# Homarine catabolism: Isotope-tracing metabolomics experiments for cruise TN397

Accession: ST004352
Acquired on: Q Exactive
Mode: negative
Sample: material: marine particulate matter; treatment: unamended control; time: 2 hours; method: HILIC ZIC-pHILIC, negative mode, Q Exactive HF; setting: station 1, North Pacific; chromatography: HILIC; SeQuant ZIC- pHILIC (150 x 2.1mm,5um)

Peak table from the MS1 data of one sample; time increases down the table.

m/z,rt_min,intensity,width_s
165.0409,6.65,5.0e4,19
78.9657,6.65,4.5e4,17
117.9277,6.67,5.2e4,17
114.0550,6.67,3.8e4,7
235.9536,6.68,7.2e4,16
77.9685,6.68,5.1e4,7
194.9395,6.68,4.5e4,10
226.9514,6.68,3.8e4,5
95.9791,6.71,4.2e5,58
114.9352,6.74,5.2e4,17
214.0812,6.78,8.4e4,8
61.0018,6.81,3.1e5,4
133.0591,6.82,1.5e5,5
140.0457,6.82,1.2e5,6
169.0513,6.82,9.1e4,8
213.0888,6.82,8.4e4,9
115.0292,6.82,7.7e4,6
176.0574,6.82,7.6e4,7
155.0356,6.82,5.5e4,10
154.0615,6.82,5.0e4,8
157.0116,6.85,4.3e4,8
142.0402,6.87,7.3e4,18
61.0365,6.87,6.9e4,27
80.0107,6.87,5.0e4,17
61.0270,6.88,7.7e4,8
471.9436,6.88,5.6e4,17
214.0808,6.90,7.8e4,10
238.1278,6.93,4.2e4,6
76.9869,6.94,2.5e5,15
134.0463,6.96,4.7e4,21
114.9352,6.97,5.9e4,10
186.0780,6.99,4.2e5,6
93.0083,6.99,4.2e5,7
149.0461,6.99,4.1e5,6
177.0776,6.99,4.1e5,4
173.0827,6.99,4.0e5,4
172.0623,6.99,4.0e5,4
189.0778,6.99,3.8e5,4
146.0715,6.99,3.8e5,4
160.0622,6.99,3.7e5,4
202.0732,6.99,3.5e5,4
200.0938,6.99,3.5e5,4
112.0398,6.99,3.5e5,8
225.0893,6.99,3.4e5,5
179.0569,6.99,3.3e5,5
119.0241,6.99,3.3e5,4
133.0398,6.99,3.2e5,4
161.0461,6.99,2.8e5,6
84.0192,6.99,2.8e5,5
178.0617,6.99,2.7e5,6
135.0555,6.99,2.6e5,4
99.0189,6.99,2.6e5,46
162.0779,6.99,2.5e5,6
126.0663,6.99,2.4e5,8
198.0783,6.99,2.4e5,6
184.0624,6.99,2.3e5,4
96.9590,6.99,2.3e5,4
151.0618,6.99,2.3e5,4
94.0400,6.99,2.3e5,4
190.0730,6.99,2.3e5,4
160.0509,6.99,2.2e5,4
158.0465,6.99,2.2e5,4
161.0826,6.99,2.2e5,5
146.0352,6.99,2.1e5,6
213.0892,6.99,2.0e5,6
137.0347,6.99,2.0e5,8
125.0347,6.99,2.0e5,5
165.0775,6.99,2.0e5,4
174.0780,6.99,2.0e5,4
94.0287,6.99,1.9e5,9
201.0778,6.99,1.9e5,6
148.0621,6.99,1.9e5,6
164.0459,6.99,1.9e5,4
137.0460,6.99,1.9e5,4
94.0036,6.99,1.9e5,4
191.0935,6.99,1.9e5,4
216.0889,6.99,1.9e5,4
204.0889,6.99,1.8e5,4
98.0349,6.99,1.8e5,5
149.0825,6.99,1.7e5,5
173.0462,6.99,1.7e5,4
187.0620,6.99,1.7e5,10
112.0506,6.99,1.7e5,5
139.0504,6.99,1.7e5,4
188.0935,6.99,1.6e5,4
152.0458,6.99,1.6e5,4
117.0196,6.99,1.6e5,6
80.0243,6.99,1.6e5,5
127.0504,6.99,1.6e5,8
201.0891,6.99,1.6e5,8
164.0823,6.99,1.6e5,4
185.0828,6.99,1.6e5,4
140.0457,6.99,1.6e5,8
154.0614,6.99,1.5e5,5
174.0667,6.99,1.4e5,5
115.0502,6.99,1.4e5,5
138.0300,6.99,1.4e5,8
199.0734,6.99,1.4e5,5
178.0727,6.99,1.4e5,7
203.0933,6.99,1.3e5,7
243.1001,6.99,1.3e5,7
139.0616,6.99,1.2e5,7
191.0569,6.99,1.2e5,5
188.0574,6.99,1.2e5,5
193.0728,6.99,1.2e5,5
110.0237,6.99,1.2e5,4
239.1062,6.99,1.1e5,7
146.0464,6.99,1.1e5,5
150.0301,6.99,1.1e5,15
119.0353,6.99,1.1e5,6
143.0354,6.99,1.0e5,8
176.0824,6.99,1.0e5,6
99.0553,6.99,1.0e5,8
97.0509,6.99,9.7e4,4
187.0732,6.99,9.1e4,8
79.0290,6.99,9.0e4,16
93.0196,6.99,9.0e4,7
176.0573,6.99,8.8e4,5
228.0888,6.99,8.4e4,7
126.0299,6.99,8.4e4,7
137.0711,6.99,8.1e4,10
227.1052,6.99,6.9e4,5
200.0574,6.99,6.9e4,14
96.0444,6.99,6.5e4,35
170.0467,6.99,5.4e4,7
68.0243,6.99,5.4e4,42
116.0343,6.99,5.1e4,38
182.0468,6.99,4.9e4,11
155.0454,6.99,4.9e4,6
229.0843,6.99,4.2e4,8
129.0296,7.04,3.8e4,8
63.9914,7.05,4.0e4,7
61.0175,7.07,4.2e5,5
82.9598,7.07,3.8e4,29
214.0808,7.08,9.3e4,20
228.0698,7.08,5.7e4,21
135.9701,7.11,9.3e4,23
174.9543,7.11,5.1e4,24
61.0009,7.16,4.1e5,18
130.0864,7.16,1.4e5,11
114.9352,7.16,6.8e4,11
211.9122,7.17,4.7e4,10
258.0809,7.17,4.2e4,7
249.1837,7.17,4.2e4,7
103.0390,7.17,4.0e4,6
135.0303,7.19,1.2e5,26
248.7665,7.19,5.4e4,20
124.0507,7.21,3.1e5,14
158.0717,7.21,5.9e4,13
204.0886,7.21,4.8e4,17
155.0356,7.21,4.3e4,12
61.0057,7.24,4.0e4,7
110.0350,7.25,3.9e5,28
80.0243,7.25,5.2e4,10
76.0028,7.25,4.9e4,10
194.9393,7.25,4.3e4,11
151.0506,7.25,4.2e4,24
114.9351,7.27,6.0e4,6
149.0825,7.28,4.0e4,15
61.0366,7.30,5.1e4,9
196.0626,7.30,3.9e4,9
116.9334,7.30,3.8e4,22
248.7663,7.32,4.0e4,4
114.9350,7.33,4.9e4,4
80.0107,7.33,4.5e4,20
124.0506,7.35,2.9e5,10
122.0350,7.35,2.7e5,8
159.0292,7.35,2.2e5,7
114.0187,7.35,1.2e5,12
100.0029,7.35,5.6e4,24
191.0935,7.35,5.6e4,17
93.0447,7.35,4.6e4,19
126.0300,7.35,4.6e4,25
228.0888,7.35,4.1e4,12
129.0296,7.35,3.9e4,24
122.0714,7.35,3.9e4,27
140.9852,7.38,7.3e4,46
302.0010,7.39,6.3e4,12
126.9863,7.39,5.2e4,6
114.9350,7.41,5.3e4,4
151.0393,7.41,4.2e4,33
214.0804,7.42,7.5e4,17
96.9687,7.44,4.3e5,22
61.0042,7.44,8.0e4,21
137.0460,7.44,5.4e4,19
215.0095,7.44,4.6e4,15
174.0667,7.44,4.6e4,17
139.9372,7.45,4.0e4,17
77.9685,7.47,4.9e4,29
228.0698,7.47,4.8e4,27
157.0115,7.48,4.4e4,20
124.0506,7.50,2.0e5,6
139.0157,7.50,7.0e4,17
109.9410,7.51,4.2e4,17
61.0270,7.55,7.3e4,22
120.0557,7.56,3.4e5,8
155.0012,7.56,6.0e4,12
174.9544,7.56,4.1e4,6
471.9438,7.58,9.7e4,19
142.0402,7.58,4.8e4,26
